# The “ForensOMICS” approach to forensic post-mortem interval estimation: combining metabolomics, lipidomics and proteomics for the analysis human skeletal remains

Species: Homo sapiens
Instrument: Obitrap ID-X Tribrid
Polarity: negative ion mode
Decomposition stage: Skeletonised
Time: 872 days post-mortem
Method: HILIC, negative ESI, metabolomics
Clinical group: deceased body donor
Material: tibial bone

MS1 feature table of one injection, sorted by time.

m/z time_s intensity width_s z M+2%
582.878 360 9.1e4 50 - -
592.268 360 5.7e4 5 1 34
607.528 361 1.3e5 7 - -
509.350 361 9.3e4 108 1 -
605.334 361 6.5e4 40 - -
507.440 361 1.3e5 9 1 -
600.299 361 1.1e5 6 1 74
578.440 361 1.1e5 7 1 -
617.289 361 1.0e5 6 1 58
714.276 361 8.6e4 5 - -
719.502 361 8.0e4 7 1 -
590.270 361 5.8e4 6 - -
716.274 361 5.7e4 6 1 -
622.513 361 5.0e4 8 1 -
846.686 361 4.3e4 9 - -
611.465 362 9.2e4 6 1 -
759.565 362 5.6e4 6 1 -
568.450 363 8.4e4 15 - -
831.546 363 8.2e4 6 - -
656.524 363 6.7e4 6 1 -
549.450 363 5.4e4 14 - -
374.905 363 4.7e4 63 - -
722.591 364 1.2e5 7 - -
712.562 364 8.9e4 8 1 41
739.582 364 7.3e4 7 1 -
865.728 364 6.8e4 7 - -
979.814 364 4.3e4 7 1 52
599.506 364 9.4e4 9 1 -
832.549 365 4.4e4 6 1 -
669.430 365 5.5e4 6 - -
713.482 365 4.1e4 7 - -
598.503 366 2.2e5 8 - -
579.461 366 2.0e5 8 1 -
922.607 366 1.5e5 6 1 23
1068.664 366 1.2e5 6 1 25
588.474 366 1.2e5 8 1 37
615.493 366 1.1e5 8 1 -
601.443 366 6.9e4 7 - -
866.731 366 4.8e4 7 - -
1020.218 367 7.6e4 6 1 -
